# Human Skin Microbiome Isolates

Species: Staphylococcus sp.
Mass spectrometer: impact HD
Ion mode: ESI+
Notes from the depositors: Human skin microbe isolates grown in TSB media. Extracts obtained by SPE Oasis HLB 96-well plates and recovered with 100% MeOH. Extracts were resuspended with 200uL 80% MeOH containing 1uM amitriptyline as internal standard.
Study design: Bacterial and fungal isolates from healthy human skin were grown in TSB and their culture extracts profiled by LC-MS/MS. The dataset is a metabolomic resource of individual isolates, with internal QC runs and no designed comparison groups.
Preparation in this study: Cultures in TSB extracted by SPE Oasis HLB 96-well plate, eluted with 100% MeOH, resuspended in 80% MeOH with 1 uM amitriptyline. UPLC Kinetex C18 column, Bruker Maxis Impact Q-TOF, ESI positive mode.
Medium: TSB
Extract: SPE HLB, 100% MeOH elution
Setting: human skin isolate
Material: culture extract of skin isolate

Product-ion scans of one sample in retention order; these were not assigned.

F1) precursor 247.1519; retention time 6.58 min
STRONG: 124.0611. MEDIUM: 107.0327, 120.0541, 125.0655, 148.0644, 154.0526, 165.0927. WEAK: 83.0297, 98.0280, 103.0240.

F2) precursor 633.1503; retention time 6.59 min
STRONG: 633.1494. MEDIUM: 357.0598. WEAK: 207.0173, 223.0476, 224.0458, 225.0465, 226.0283, 227.0229, 266.9842, 268.9801, 283.0330, 284.9991, 285.9977, 286.9965, 287.9889, 299.0485, 300.0518, 301.0462, 355.0624, 356.0585, 358.0588, 359.0613, 360.0190, 361.0138, 362.0190, 371.0947, 372.0951, 373.0856, 375.0703, 431.0787.

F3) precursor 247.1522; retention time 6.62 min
STRONG: 124.0610, 148.0632. MEDIUM: 120.0539, 125.0633, 154.0511, 165.0938. WEAK: 83.0288, 98.0325, 107.0324, 189.0952.

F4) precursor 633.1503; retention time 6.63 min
STRONG: 633.1518. MEDIUM: 138.0734, 193.0690, 194.9825, 299.0514, 355.0617, 357.0604, 630.4305, 631.4209.

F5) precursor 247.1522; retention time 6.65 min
STRONG: 124.0613, 148.0628. MEDIUM: 107.0317, 120.0544, 125.0620, 154.0482, 165.0922. WEAK: 83.0287, 166.0915.

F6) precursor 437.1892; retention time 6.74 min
STRONG: 437.1890. MEDIUM: 209.0686, 326.1972.

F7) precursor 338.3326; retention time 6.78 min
STRONG: 69.0365, 81.0382, 83.0543, 93.0402, 95.0557, 97.0355, 97.0720, 100.0468, 107.0580, 109.0731, 111.0529, 111.0890, 114.0643, 121.0747, 125.0703, 128.0815, 135.0924, 139.0884, 142.0991, 149.1096, 153.1047, 163.1270, 177.1435, 296.3200, 303.2928, 321.3026, 338.3309. MEDIUM: 71.0525, 79.0221, 85.0700, 86.0289, 123.0911, 156.1156, 167.1224, 170.1332, 191.1593.

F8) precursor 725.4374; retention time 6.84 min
STRONG: 198.9559, 725.4344. MEDIUM: 194.9842, 216.9685, 341.2558, 461.2271, 483.2101, 551.5013, 552.5034, 685.4374. WEAK: 85.0699, 95.0588, 176.9730, 184.8684, 273.1608, 287.1812, 355.2736, 356.2801, 409.1657, 475.2409, 484.2075, 497.2292, 535.4669, 537.4978, 553.4808, 554.4742, 686.4322, 723.4742.

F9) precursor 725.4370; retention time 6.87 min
STRONG: 198.9554, 551.5000, 725.4344. MEDIUM: 194.9858, 216.9695, 341.2603, 355.2702, 461.2222, 475.2371, 483.2043, 535.4752, 552.5068, 685.4382, 686.4391. WEAK: 109.0723, 273.1717, 299.2444, 300.2473, 356.2801, 409.1657, 423.1796, 497.2183, 537.4868, 551.3402, 707.4308, 722.4641, 723.2890.

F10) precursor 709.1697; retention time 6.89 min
STRONG: 707.1708, 709.1679. MEDIUM: 194.9839, 537.4859. WEAK: 299.2455, 523.4656, 535.4727.

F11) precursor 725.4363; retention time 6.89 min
STRONG: 194.9836, 198.9552, 551.5023, 685.4354, 725.4359. MEDIUM: 216.9689, 299.2450, 341.2589, 483.2050, 535.4705, 537.4857, 552.5041, 686.4490. WEAK: 97.0719, 199.9596, 287.1850, 313.2650, 342.2661, 409.1646, 423.1787, 461.2306, 495.2566, 497.2354, 536.4733, 538.4835, 551.3201, 557.4445, 687.4446, 707.4330, 723.3958.

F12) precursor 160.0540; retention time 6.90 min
STRONG: 130.0405, 160.0534. MEDIUM: 91.0251, 115.0269, 117.0298, 131.0438, 132.0556, 143.0495.

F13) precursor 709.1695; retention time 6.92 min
STRONG: 707.1698, 709.1694. WEAK: 194.9842, 523.4742, 535.4718, 537.4843.

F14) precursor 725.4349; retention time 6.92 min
STRONG: 194.9835, 198.9562, 685.4362, 725.4364. MEDIUM: 216.9702, 341.2561, 483.1981, 497.2207, 535.4693, 551.5041, 552.5085, 686.4458. WEAK: 95.0551, 109.0714, 137.1071, 176.9723, 199.9562, 287.1838, 299.2499, 300.2493, 355.2785, 409.1676, 423.1859, 461.2217, 462.2214, 475.2305, 495.2660, 537.4814, 557.4458, 607.3906, 651.4194, 652.4017, 687.4385, 722.4844.

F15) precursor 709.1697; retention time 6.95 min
STRONG: 707.1707, 709.1680. MEDIUM: 194.9834, 535.4678, 537.4819. WEAK: 299.2467, 511.4564, 523.4670, 536.4740, 538.4854.

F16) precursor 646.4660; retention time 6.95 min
STRONG: 646.4659. MEDIUM: 523.4707, 534.3345, 545.4538. WEAK: 120.9406, 194.9837, 517.3122, 524.4708, 535.3318, 547.4605, 643.4299, 643.4893, 644.4533.

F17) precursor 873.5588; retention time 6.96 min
STRONG: 194.9843, 873.5587. MEDIUM: 509.4509, 703.4503, 704.4592, 725.4324. WEAK: 195.9866, 198.9569, 226.9381, 510.4547, 531.4305, 631.3260, 645.3507, 646.4617, 647.4622, 705.4655, 739.4524, 871.5602.

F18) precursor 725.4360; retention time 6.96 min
STRONG: 194.9847, 198.9556, 685.4408, 686.4415, 725.4359. MEDIUM: 176.9717, 273.1660, 535.4751, 551.4991, 552.5059. WEAK: 81.0374, 95.0555, 171.0438, 216.9693, 287.1866, 299.2453, 313.2642, 341.2535, 355.2715, 423.1894, 461.2256, 475.2312, 483.2062, 484.2080, 495.2608, 536.4703, 537.4825, 551.3246, 553.5046, 607.3882, 651.3942, 663.4564, 687.4450, 722.4838, 723.3461, 723.4329.

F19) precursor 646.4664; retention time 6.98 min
STRONG: 646.4658. MEDIUM: 523.4690, 534.3393. WEAK: 194.9857, 422.2160, 437.1871, 507.4318, 517.3083, 524.4758, 535.3456, 536.3571, 545.4556, 546.4422, 643.4316, 644.0113, 644.4472.

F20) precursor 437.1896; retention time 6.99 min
STRONG: 437.1882. MEDIUM: 172.9987, 183.1328, 184.8708, 209.0606, 237.0977. WEAK: 229.1402, 267.1077, 435.2081, 435.3757.

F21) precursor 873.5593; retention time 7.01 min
STRONG: 194.9833, 873.5610. MEDIUM: 198.9537, 509.4544, 703.4539, 704.4534, 725.4354, 739.4590. WEAK: 510.4572, 531.4368, 532.4393, 631.3359, 705.4506, 726.4404.

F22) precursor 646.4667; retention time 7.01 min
STRONG: 646.4658. MEDIUM: 523.4724, 534.3382. WEAK: 184.8660, 194.9823, 507.4276, 524.4717, 535.3462, 545.4509, 546.4564, 643.4267, 644.0014.

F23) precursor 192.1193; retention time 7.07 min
STRONG: 105.0417. MEDIUM: 79.0229, 103.0267, 107.0219, 134.0337, 135.0199, 146.0710, 149.0829, 190.0798.

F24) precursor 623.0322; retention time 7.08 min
STRONG: 393.9630, 477.9861, 540.0042, 558.0149, 623.0316. MEDIUM: 289.9315, 331.9448, 351.9513, 413.9713, 415.9660, 455.9833, 457.9789, 475.9893, 541.0079. WEAK: 125.9662, 269.9236, 287.9343, 290.9149, 291.9266, 311.9378, 329.9475, 333.9407, 353.9470, 478.9819.

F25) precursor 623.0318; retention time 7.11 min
STRONG: 477.9857, 540.0038, 558.0143, 623.0313. MEDIUM: 289.9315, 331.9438, 351.9522, 353.9467, 393.9630, 413.9717, 415.9666, 455.9821, 457.9783, 475.9890, 541.0079. WEAK: 290.9160, 291.9274, 329.9478, 373.9552.

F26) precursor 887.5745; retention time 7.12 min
STRONG: 887.5745. MEDIUM: 194.9843. WEAK: 151.1241, 198.9564, 509.4536, 523.4654, 524.4720, 645.3417, 646.3403, 717.4647, 718.4648, 719.4720, 725.4327, 739.4529, 740.4554, 884.6224.

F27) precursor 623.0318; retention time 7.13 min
STRONG: 477.9854, 540.0037, 558.0147, 623.0311. MEDIUM: 289.9313, 331.9441, 351.9516, 393.9634, 413.9709, 415.9667, 455.9834, 457.9779, 475.9901, 541.0071. WEAK: 125.9656, 269.9237, 290.9158, 373.9563, 395.9615, 559.0193.

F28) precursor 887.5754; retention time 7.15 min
STRONG: 887.5746. MEDIUM: 194.9843, 523.4676, 717.4728, 725.4390. WEAK: 85.0695, 195.9850, 198.9590, 299.2462, 509.4512, 524.4762, 545.4653, 645.3523, 718.4760, 726.4334, 739.4553, 740.4589, 741.4560.

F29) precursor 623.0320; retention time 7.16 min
STRONG: 477.9859, 540.0034, 558.0159, 623.0314. MEDIUM: 289.9304, 331.9433, 351.9509, 393.9633, 413.9705, 415.9668, 455.9826, 457.9795, 475.9906, 541.0063. WEAK: 311.9355, 329.9479, 353.9458, 373.9574, 395.9594.

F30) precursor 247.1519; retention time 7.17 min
STRONG: 124.0611, 148.0643. MEDIUM: 107.0300, 125.0642, 149.0660, 165.0919. WEAK: 83.0282, 98.0294, 120.0532, 150.0431, 154.0492, 189.0985.
